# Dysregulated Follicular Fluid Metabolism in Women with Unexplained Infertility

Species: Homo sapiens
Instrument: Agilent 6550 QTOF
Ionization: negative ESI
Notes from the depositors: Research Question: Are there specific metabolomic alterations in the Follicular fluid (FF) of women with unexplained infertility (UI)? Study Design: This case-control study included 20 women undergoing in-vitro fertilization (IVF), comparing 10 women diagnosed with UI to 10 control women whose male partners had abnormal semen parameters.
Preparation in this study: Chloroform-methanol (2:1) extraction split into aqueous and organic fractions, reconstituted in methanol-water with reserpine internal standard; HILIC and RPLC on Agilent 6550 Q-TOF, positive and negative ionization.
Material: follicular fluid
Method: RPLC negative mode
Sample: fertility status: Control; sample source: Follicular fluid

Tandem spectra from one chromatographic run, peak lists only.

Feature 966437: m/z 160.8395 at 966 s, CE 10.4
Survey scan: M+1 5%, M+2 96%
(115.0029,42)
(116.9042,38)
(118.0251,41)
(119.0410,23)
(160.8394,100)

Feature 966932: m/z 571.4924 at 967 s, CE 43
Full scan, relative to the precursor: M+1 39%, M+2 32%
(104.9852,42)
(144.8688,58)
(146.8645,100)
(148.8607,60)
(204.9829,47)
(234.9831,51)
(255.0045,40)
(274.9782,42)
(282.9820,41)
(291.9770,44)
(323.9813,45)
(376.9829,79)
(423.9728,48)
(474.9710,51)

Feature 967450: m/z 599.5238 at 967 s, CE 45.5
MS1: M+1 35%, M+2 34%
(130.8817,87)
(144.8679,79)
(146.8620,100)
(170.9799,61)
(187.0960,64)
(216.9791,72)
(221.1164,74)
(293.0366,55)
(316.9763,82)
(346.9858,56)
(376.9782,98)
(398.9591,70)
(432.9893,69)
(452.9818,55)

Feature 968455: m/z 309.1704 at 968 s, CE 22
(144.8670,7)
(149.0943,17)
(183.0089,100)
(184.0153,15)
(197.0243,8)
(202.9944,12)
(204.9892,16)
(240.9866,9)
(242.9812,15)
(250.9896,7)
(272.9745,7)
(290.9819,20)
(293.0009,7)
(309.1720,44)

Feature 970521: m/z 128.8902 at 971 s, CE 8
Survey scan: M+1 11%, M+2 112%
(128.8684,28)
(128.8905,100)
(128.9374,9)
(129.0323,11)

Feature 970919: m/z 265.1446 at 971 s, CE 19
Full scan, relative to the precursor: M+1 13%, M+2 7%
(116.9903,15)
(146.8632,12)
(147.0049,10)
(148.8609,10)
(152.9867,10)
(164.9773,12)
(178.9885,10)
(189.0776,10)
(216.9834,13)
(217.0144,9)
(217.9904,9)
(229.8800,13)
(246.9942,10)
(265.1441,100)

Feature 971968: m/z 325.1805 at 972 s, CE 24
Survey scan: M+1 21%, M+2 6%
(119.0490,13)
(173.1160,7)
(183.0099,77)
(184.0161,27)
(238.0478,7)
(240.9886,17)
(264.9885,8)
(266.9850,7)
(278.9832,10)
(284.9890,11)
(288.9870,12)
(304.9812,16)
(306.9885,16)
(325.1791,100)

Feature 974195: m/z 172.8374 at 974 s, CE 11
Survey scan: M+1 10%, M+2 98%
(106.9843,45)
(116.9238,52)
(126.9954,9)
(130.8777,7)
(130.9626,32)
(132.9819,27)
(133.0581,11)
(133.9916,17)
(134.9849,14)
(139.8708,4)
(152.9968,25)
(154.9929,78)
(155.0162,8)
(172.8378,100)

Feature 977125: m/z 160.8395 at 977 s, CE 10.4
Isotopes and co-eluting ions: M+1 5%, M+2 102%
(118.0289,37)
(160.8381,100)

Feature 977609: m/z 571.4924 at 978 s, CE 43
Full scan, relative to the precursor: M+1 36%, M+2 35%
(125.0925,86)
(144.8710,78)
(146.8597,87)
(146.8691,64)
(160.8318,67)
(221.1156,100)
(231.9809,75)
(248.9873,91)
(320.9876,72)
(344.9941,85)
(352.9783,90)
(353.9962,87)
(359.9755,84)
(414.9813,63)

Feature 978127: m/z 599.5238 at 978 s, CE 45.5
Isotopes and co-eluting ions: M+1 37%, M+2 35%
(125.0952,82)
(143.8616,59)
(144.8687,100)
(146.8657,83)
(170.0828,58)
(187.0930,77)
(192.9843,54)
(221.1167,65)
(286.9897,65)
(302.9973,72)
(328.9980,87)
(376.9780,91)
(408.9877,60)
(524.5726,56)

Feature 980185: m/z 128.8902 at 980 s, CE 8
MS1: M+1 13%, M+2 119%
(128.8889,100)
(128.9928,31)

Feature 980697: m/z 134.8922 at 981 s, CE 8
(100.0147,3)
(100.9219,34)
(100.9612,1)
(101.9240,19)
(107.0284,9)
(116.9682,10)
(117.0132,7)
(134.8896,100)

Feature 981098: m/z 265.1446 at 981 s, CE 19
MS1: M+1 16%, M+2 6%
(116.9939,13)
(128.9904,9)
(146.8629,10)
(147.0068,9)
(151.0385,9)
(154.9893,16)
(165.0080,9)
(178.9893,16)
(179.0269,11)
(190.9915,10)
(216.9869,25)
(226.9933,10)
(244.9858,25)
(265.1444,100)

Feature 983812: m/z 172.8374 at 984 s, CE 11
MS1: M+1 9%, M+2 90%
(105.0350,36)
(116.9906,19)
(131.0813,10)
(132.9858,38)
(137.8725,43)
(143.8643,26)
(154.9674,35)
(154.9891,37)
(155.9870,86)
(159.0248,24)
(172.8366,100)

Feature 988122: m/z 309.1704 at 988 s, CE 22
(130.9903,7)
(149.0976,7)
(183.0091,100)
(184.0159,17)
(185.0033,7)
(204.9885,29)
(216.9835,7)
(224.9962,8)
(240.9865,15)
(242.9816,9)
(272.9937,7)
(290.9855,19)
(292.9815,15)
(309.1703,70)

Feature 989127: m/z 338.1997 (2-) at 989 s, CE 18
(183.0094,100)
(184.0132,13)
(214.9919,17)
(216.9879,14)
(236.9928,15)
(254.9833,19)
(278.9827,38)
(298.9812,14)
(300.9891,16)
(318.9825,22)
(320.9860,13)
(340.1987,80)
(340.9792,61)
(341.1919,34)

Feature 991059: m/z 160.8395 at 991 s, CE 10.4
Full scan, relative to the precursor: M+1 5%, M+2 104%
(140.9931,8)
(160.8413,100)

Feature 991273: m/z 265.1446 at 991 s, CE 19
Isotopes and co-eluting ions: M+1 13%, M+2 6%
(120.9904,5)
(121.0169,5)
(135.0416,4)
(146.8605,4)
(178.9872,5)
(193.0043,6)
(206.9796,5)
(209.0855,5)
(216.9857,20)
(218.9833,6)
(246.9793,4)
(246.9958,4)
(248.9934,4)
(265.1440,100)

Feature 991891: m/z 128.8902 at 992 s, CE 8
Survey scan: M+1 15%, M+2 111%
(128.0297,11)
(128.8687,45)
(128.8898,100)
(128.9965,13)

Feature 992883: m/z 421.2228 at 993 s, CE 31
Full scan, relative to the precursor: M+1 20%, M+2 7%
(144.8626,28)
(162.8374,29)
(204.9875,32)
(214.9930,25)
(266.9812,53)
(278.9819,100)
(298.9436,27)
(298.9925,29)
(314.9851,45)
(316.9801,29)
(322.9763,30)
(334.9915,37)
(340.9769,39)
(384.9830,30)

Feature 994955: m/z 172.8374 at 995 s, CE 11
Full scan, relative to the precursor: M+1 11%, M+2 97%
(108.0215,17)
(118.9876,7)
(127.8707,13)
(128.9895,13)
(130.9857,9)
(132.9938,14)
(137.8643,4)
(139.8708,3)
(141.8587,5)
(152.9928,11)
(154.9901,29)
(172.8348,100)

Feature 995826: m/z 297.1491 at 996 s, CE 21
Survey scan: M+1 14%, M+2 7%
(112.9778,13)
(130.9939,15)
(146.8663,14)
(183.0089,68)
(184.0176,29)
(190.9889,10)
(194.9869,11)
(197.0187,11)
(232.9812,22)
(240.9865,16)
(256.9818,15)
(276.9910,10)
(278.9860,20)
(297.1481,100)

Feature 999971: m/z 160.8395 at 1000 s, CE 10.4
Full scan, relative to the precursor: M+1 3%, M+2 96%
(116.9299,10)
(118.0283,6)
(160.8401,100)

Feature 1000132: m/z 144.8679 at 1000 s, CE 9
(116.9868,11)
(144.8660,100)

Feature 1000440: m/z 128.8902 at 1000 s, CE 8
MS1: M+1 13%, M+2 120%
(128.8881,100)
(128.9216,4)

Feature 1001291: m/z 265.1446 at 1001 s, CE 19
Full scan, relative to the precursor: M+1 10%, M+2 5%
(130.9901,11)
(146.8664,10)
(148.8620,12)
(150.8588,9)
(178.9900,11)
(185.8684,16)
(202.9899,9)
(204.9895,11)
(205.0546,9)
(205.8401,9)
(211.8680,10)
(216.9866,14)
(229.8798,21)
(265.1442,100)

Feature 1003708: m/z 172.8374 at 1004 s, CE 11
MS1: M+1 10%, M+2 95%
(116.9157,23)
(128.9940,30)
(137.8652,27)
(138.9172,27)
(141.8669,10)
(145.0039,20)
(152.9928,31)
(153.9671,16)
(156.9937,6)
(172.8371,100)

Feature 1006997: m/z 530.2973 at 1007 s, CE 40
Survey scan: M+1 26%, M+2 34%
(152.9955,2)
(162.9927,1)
(168.0405,3)
(200.9541,2)
(224.0677,10)
(242.0776,2)
(255.2286,100)
(256.2346,14)
(257.2324,2)
(290.9843,2)
(302.9448,2)
(302.9721,2)
(415.0951,1)
(415.9870,2)

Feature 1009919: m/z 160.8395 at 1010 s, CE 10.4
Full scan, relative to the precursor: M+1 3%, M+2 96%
(160.8407,100)

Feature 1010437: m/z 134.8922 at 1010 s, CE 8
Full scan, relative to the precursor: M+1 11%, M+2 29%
(100.9231,22)
(101.9268,12)
(116.9924,14)
(134.8938,100)

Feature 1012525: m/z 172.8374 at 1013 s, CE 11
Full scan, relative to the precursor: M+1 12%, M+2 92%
(104.9946,21)
(130.9578,5)
(131.0734,10)
(137.8729,8)
(152.9884,18)
(153.0022,5)
(172.8403,100)

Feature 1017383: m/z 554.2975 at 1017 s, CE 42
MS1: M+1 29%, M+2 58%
(126.8857,2)
(152.9929,6)
(168.0411,7)
(224.0420,4)
(224.0667,18)
(225.0637,2)
(229.9858,2)
(242.0750,3)
(279.2285,100)
(280.2320,23)
(281.2453,41)
(282.2444,7)
(283.2606,22)
(366.9996,2)

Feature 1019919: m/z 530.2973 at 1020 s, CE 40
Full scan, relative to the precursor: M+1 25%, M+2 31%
(112.1002,1)
(153.9917,1)
(168.0404,5)
(169.0347,1)
(224.0660,4)
(225.0737,2)
(242.0419,2)
(242.0657,3)
(255.2297,100)
(256.2317,17)
(257.2358,2)

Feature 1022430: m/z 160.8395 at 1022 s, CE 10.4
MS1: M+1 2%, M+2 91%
(118.0142,21)
(143.8897,7)
(146.8579,20)
(160.8383,100)

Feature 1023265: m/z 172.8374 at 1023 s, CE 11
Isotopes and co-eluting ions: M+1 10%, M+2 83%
(111.0784,19)
(126.9800,25)
(131.0813,6)
(137.8630,25)
(137.9391,4)
(156.9852,15)
(172.8402,100)

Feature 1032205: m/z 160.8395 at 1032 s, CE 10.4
(118.0287,61)
(160.8395,100)

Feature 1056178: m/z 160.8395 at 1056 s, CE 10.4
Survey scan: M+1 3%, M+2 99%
(116.9266,14)
(118.0229,2)
(118.9218,26)
(160.8383,100)

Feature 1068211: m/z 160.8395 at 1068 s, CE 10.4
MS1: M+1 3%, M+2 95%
(116.9266,100)
(118.9155,48)

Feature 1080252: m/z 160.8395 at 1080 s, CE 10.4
(120.9250,7)
(160.8402,100)

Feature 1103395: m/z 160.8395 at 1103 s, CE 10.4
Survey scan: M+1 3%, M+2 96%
(116.8965,10)
(118.0170,8)
(118.0286,15)
(118.9231,26)
(127.8627,10)
(160.8381,100)

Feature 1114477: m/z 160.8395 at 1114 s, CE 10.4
(116.9238,12)
(118.0286,17)
(118.9232,13)
(160.8408,100)

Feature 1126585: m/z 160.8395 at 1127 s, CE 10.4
(101.4545,3)
(115.5304,25)
(118.9228,10)
(160.8398,100)

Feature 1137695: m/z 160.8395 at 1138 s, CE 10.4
(118.0286,5)
(160.8390,100)

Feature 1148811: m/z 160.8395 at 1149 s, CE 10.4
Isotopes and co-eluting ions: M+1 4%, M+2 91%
(116.9285,3)
(118.0173,7)
(119.0332,4)
(125.8562,8)
(142.9848,15)
(160.8407,100)

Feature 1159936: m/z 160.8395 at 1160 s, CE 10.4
(118.0254,6)
(160.8380,100)

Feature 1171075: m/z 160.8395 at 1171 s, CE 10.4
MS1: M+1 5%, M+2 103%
(116.9229,19)
(117.8963,21)
(160.8371,100)

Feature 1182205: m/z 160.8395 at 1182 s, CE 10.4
(116.8969,30)
(116.9180,23)
(118.9123,56)
(160.8357,100)

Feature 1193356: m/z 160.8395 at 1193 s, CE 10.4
(120.9901,5)
(142.9903,29)
(143.0245,2)
(143.8527,12)
(160.8387,100)

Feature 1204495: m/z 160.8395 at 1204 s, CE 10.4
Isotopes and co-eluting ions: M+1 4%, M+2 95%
(104.0170,24)
(118.0247,27)
(160.8399,100)

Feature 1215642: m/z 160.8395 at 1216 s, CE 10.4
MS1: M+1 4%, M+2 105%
(143.0049,9)
(160.8404,100)

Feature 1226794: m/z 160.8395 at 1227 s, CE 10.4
(119.0180,7)
(143.0021,25)
(160.8407,100)

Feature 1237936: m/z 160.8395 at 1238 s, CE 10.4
(118.0253,68)
(118.9063,31)
(143.8648,35)
(155.9225,14)
(160.8390,100)

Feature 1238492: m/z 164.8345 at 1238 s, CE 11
(120.9325,42)
(122.9328,100)
(123.0362,37)

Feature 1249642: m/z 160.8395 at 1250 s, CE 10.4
(116.0022,9)
(118.0200,19)
(143.8565,23)
(160.8376,100)

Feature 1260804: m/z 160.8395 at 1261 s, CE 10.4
(118.9165,11)
(160.8395,100)

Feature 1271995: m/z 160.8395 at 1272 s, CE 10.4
(160.8397,100)

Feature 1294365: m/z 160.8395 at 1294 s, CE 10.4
(116.9266,14)
(160.8400,100)

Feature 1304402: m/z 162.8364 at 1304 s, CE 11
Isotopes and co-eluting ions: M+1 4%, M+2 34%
(120.9369,18)
(162.8363,100)

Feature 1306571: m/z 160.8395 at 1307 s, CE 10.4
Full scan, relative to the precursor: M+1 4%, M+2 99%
(160.8408,100)

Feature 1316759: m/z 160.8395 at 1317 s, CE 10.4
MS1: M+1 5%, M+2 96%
(118.0215,31)
(158.6912,10)
(160.8391,100)

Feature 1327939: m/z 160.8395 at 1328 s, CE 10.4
(115.0852,3)
(119.0298,33)
(125.8992,8)
(160.8382,100)

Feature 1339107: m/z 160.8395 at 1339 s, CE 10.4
(118.0303,100)
(118.8899,27)
(118.9231,22)

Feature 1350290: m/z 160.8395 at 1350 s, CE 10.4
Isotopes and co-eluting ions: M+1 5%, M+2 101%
(116.9266,18)
(118.0181,41)
(118.9960,21)
(143.8793,3)
(160.8382,100)

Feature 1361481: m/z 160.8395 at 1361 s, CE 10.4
(118.0180,17)
(143.8665,18)
(160.8392,100)

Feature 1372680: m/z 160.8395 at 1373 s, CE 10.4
(118.0248,12)
(125.8445,4)
(143.8663,8)
(145.8848,19)
(160.8415,100)
